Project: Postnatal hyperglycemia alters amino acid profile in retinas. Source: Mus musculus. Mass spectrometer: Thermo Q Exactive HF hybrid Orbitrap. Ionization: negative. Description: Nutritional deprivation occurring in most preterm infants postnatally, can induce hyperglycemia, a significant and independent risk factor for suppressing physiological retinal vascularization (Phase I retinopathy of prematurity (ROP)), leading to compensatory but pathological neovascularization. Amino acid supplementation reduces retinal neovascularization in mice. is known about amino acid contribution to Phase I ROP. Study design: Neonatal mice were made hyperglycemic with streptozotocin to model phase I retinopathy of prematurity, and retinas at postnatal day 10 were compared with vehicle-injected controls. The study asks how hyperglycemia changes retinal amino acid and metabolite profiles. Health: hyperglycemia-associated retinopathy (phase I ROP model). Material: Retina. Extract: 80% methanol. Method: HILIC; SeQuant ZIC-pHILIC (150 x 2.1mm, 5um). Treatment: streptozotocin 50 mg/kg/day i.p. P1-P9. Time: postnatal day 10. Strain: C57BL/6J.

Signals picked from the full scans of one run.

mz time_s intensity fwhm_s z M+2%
427.053 764 1.8e4 7 - -
275.082 764 1.8e4 14 - -
379.008 765 1.1e5 9 - -
618.004 765 4.0e4 7 - -
378.081 765 3.5e4 11 - -
759.024 765 3.2e4 7 - -
148.964 765 1.8e4 15 - -
261.028 766 1.2e5 15 1 -
259.970 766 1.1e5 15 - -
141.008 766 7.3e4 12 - -
298.024 766 5.7e4 18 - -
337.011 766 5.4e4 8 - -
476.985 766 5.2e4 11 - -
813.960 766 3.5e4 8 - -
314.018 766 2.5e4 15 - -
377.922 766 2.1e4 15 - -
694.460 766 1.6e4 5 - -
269.091 766 1.6e4 11 - -
96.959 767 1.6e5 5 - -
219.978 767 1.3e5 12 - -
357.947 767 6.6e4 13 - -
574.962 767 4.6e4 8 - -
93.018 767 3.9e4 15 - -
715.982 767 3.8e4 8 - -
219.062 767 2.8e4 23 - -
91.039 767 2.7e4 20 - -
463.064 767 1.6e4 16 - -
140.040 769 1.6e5 12 - -
672.940 769 6.8e4 9 - -
770.917 769 4.3e4 8 - -
424.966 769 4.0e4 11 - -
222.864 769 2.7e4 6 - -
404.053 769 2.6e4 16 - -
404.984 769 2.0e4 7 - -
230.015 770 4.3e4 25 - -
455.925 770 2.7e4 20 - -
118.917 770 2.6e4 31 - -
308.057 770 2.4e4 21 - -
194.896 771 1.5e5 8 - -
420.021 771 1.3e5 10 - -
194.994 771 1.2e5 8 - -
433.942 771 1.2e5 12 - -
531.920 771 1.2e5 14 - -
80.962 771 5.4e4 16 - -
176.977 771 4.5e4 15 - -
457.888 771 3.3e4 8 - -
293.013 771 3.1e4 18 - -
181.013 771 2.0e4 19 - -
103.014 771 1.7e4 53 - -
158.924 773 1.3e5 14 - -
152.926 773 7.9e4 39 - -
629.897 773 5.9e4 12 - -
178.939 773 5.6e4 15 - -
97.973 773 4.8e4 15 - -
727.875 773 4.1e4 10 - -
386.974 773 3.1e4 11 - -
392.905 773 2.9e4 10 - -
221.984 773 2.3e4 22 - -
653.843 773 1.9e4 12 - -
749.857 773 1.9e4 11 - -
85.011 773 1.8e4 37 - -
78.971 774 9.3e4 14 - -
78.945 774 7.6e4 14 - -
136.961 774 7.6e4 35 - -
586.855 774 7.2e4 14 - -
163.024 774 7.1e4 18 - -
180.951 774 7.0e4 34 - -
304.991 774 3.8e4 14 - -
222.862 774 3.7e4 26 - -
555.865 774 2.8e4 12 - -
454.976 775 6.2e4 11 - -
198.917 775 3.8e4 41 - -
825.852 775 2.1e4 7 - -
232.893 775 2.0e4 19 - -
185.901 775 2.0e4 14 - -
226.268 775 1.8e4 31 - -
628.518 775 1.7e4 30 - -
552.954 775 1.7e4 8 - -
651.879 777 1.9e4 14 - -
610.800 778 1.2e5 15 - -
328.968 778 3.1e4 21 - -
684.831 778 2.4e4 10 - -
118.950 780 1.0e5 36 - -
432.856 780 5.7e4 36 - -
261.038 780 2.6e4 11 - -
89.039 780 2.2e4 19 - -
180.066 780 1.9e4 23 - -
186.998 780 1.8e4 27 - -
284.267 780 1.6e4 19 - -
96.951 781 1.1e5 6 - -
217.055 781 4.3e4 12 - -
608.836 781 3.9e4 21 - -
436.123 781 2.4e4 18 - -
194.868 781 2.0e4 25 - -
353.542 781 1.9e4 21 - -
628.510 781 1.8e4 11 - -
115.024 782 4.9e4 12 - -
534.805 782 4.1e4 21 - -
262.002 782 2.5e4 18 - -
630.819 782 1.9e4 26 - -
